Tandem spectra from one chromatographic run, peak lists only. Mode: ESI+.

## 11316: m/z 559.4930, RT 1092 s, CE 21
# > 25 %
64.1190; 69.4261; 76.8538; 173.4552; 202.2674; 517.4456

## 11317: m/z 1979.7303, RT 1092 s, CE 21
# > 25 %
150.6812; 282.9334; 311.6233; 345.7455; 423.7410; 482.0259; 502.2859; 506.5599; 543.4409; 1693.2460; 1702.3604; 1879.1974

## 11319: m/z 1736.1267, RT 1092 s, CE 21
# > 25 %
238.1249; 292.8579; 419.1841; 464.4380; 487.3987; 694.2707; 958.6117; 1093.2340; 1387.3298

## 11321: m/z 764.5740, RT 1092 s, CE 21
# > 25 %
102.1277; 764.5739
# ≤ 5 %
607.3936

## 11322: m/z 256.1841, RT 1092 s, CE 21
# > 25 %
256.1841
# ≤ 5 %
125.1073; 194.0094

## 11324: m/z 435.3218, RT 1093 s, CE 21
# > 25 %
435.3253
# 5–25 %
52.0644; 54.9014; 55.9101; 61.0762; 93.0811; 110.0641; 231.2090; 307.8170; 316.1231; 367.9684

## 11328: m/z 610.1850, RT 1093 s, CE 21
# > 25 %
355.0697; 537.5350; 610.1843
# 5–25 %
69.0860; 73.0468; 155.0059; 282.2787; 296.2564; 325.3181; 335.0219

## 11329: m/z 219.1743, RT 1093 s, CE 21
# > 25 %
219.1743
# ≤ 5 %
55.9558; 65.0477; 90.1280; 102.1280; 107.8998; 148.1882; 203.1433

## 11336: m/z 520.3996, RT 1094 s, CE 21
# > 25 %
80.0525; 94.0178; 102.1278; 252.3165; 381.7156; 482.8921

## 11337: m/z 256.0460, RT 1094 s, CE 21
# > 25 %
194.0093; 256.0460

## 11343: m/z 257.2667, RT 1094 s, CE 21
# > 25 %
257.2669
# ≤ 5 %
63.9327; 159.0856; 195.0123; 196.0052

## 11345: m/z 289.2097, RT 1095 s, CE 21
# > 25 %
88.1120
# 5–25 %
62.5705; 115.9919; 156.3645; 209.7088; 235.0533; 248.5764

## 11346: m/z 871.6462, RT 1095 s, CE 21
# > 25 %
209.2013
# 5–25 %
265.8894; 565.0225; 732.8446; 871.6490

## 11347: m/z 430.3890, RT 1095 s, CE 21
# > 25 %
60.0808; 158.9641
# 5–25 %
50.0603; 64.9775; 98.9843; 208.9539; 430.3897

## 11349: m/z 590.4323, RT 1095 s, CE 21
# > 25 %
102.1277; 590.4308
# 5–25 %
213.9900; 227.7894; 334.2693; 382.0699; 388.9971; 450.8102; 478.1944; 514.0878

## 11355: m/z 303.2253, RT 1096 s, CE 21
# > 25 %
102.1277
# 5–25 %
54.9892; 88.1121; 243.8478

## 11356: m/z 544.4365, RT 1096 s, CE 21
# > 25 %
64.9776; 227.0827; 359.3317; 428.0586

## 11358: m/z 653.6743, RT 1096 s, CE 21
# > 25 %
88.1121; 653.6740
# 5–25 %
89.1153; 299.1616; 439.9502; 563.7212

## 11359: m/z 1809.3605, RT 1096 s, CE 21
# > 25 %
251.9972; 624.9798; 1188.6200; 1191.6366; 1211.6030; 1577.6926

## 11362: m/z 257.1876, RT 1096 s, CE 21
# > 25 %
257.1875
# ≤ 5 %
80.8802; 195.0123; 196.0050; 239.2851

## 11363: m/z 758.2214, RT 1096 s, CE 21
# > 25 %
299.0620; 758.2212
# 5–25 %
149.0448; 221.0851; 225.0432; 239.0946; 281.0505; 341.0179; 355.0698; 359.0283; 415.0363; 429.0902; 503.1064
# ≤ 5 %
285.0109

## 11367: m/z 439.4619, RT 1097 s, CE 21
# > 25 %
67.1496; 79.6017; 96.3554; 106.5425; 150.9648; 220.2428; 267.5556

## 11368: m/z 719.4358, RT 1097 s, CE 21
# > 25 %
102.1276; 141.1129; 205.8250; 306.8407; 388.3356

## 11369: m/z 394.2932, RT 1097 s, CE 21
# > 25 %
100.0961; 149.0233; 150.0266; 205.1138; 209.1176; 330.7591
# 5–25 %
51.0337; 68.9995

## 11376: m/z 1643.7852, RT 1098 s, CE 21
# > 25 %
188.4813; 222.8584; 476.1260; 514.0887; 530.8262; 754.0555; 798.5149

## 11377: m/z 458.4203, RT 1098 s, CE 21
# > 25 %
56.4956; 78.4299; 88.7307; 92.4450; 114.5900; 132.4350; 140.5489; 165.3337; 186.1463; 226.2500; 373.6444

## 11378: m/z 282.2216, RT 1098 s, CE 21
# > 25 %
282.2217
# ≤ 5 %
65.0391; 71.9156; 76.9541; 124.1647; 256.0184; 276.0964

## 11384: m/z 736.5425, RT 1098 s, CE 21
# > 25 %
736.5417
# 5–25 %
551.3273; 607.3900; 663.4547
# ≤ 5 %
84.9007; 133.9685; 141.9353; 165.0381; 349.9017; 495.2632; 567.7986; 624.9801

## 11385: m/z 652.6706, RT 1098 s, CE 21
# > 25 %
88.1121; 652.6723
# 5–25 %
76.7369; 97.1782; 106.2048; 129.7709; 136.3497; 211.3262; 565.5634

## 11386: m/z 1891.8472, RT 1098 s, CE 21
# > 25 %
156.9227; 171.7929; 406.9563; 484.7862; 599.5385; 779.5477; 812.2418; 1370.7157; 1444.6855; 1786.2695

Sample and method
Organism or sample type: Homo sapiens; human cytomegalovirus
Acquired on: Thermo Orbitrap Exploris 240
Study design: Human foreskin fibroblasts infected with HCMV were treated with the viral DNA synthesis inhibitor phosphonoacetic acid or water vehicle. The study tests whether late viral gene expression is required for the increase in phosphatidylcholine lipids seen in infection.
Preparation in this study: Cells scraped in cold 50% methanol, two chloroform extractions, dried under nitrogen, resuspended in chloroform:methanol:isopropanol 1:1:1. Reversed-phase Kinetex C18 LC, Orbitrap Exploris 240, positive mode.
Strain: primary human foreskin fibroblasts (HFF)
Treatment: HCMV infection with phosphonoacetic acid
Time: 72 hours post infection
Method: positive mode, reversed phase C18
Material: cultured primary fibroblast cells
Dose: 100 ug/mL
Project: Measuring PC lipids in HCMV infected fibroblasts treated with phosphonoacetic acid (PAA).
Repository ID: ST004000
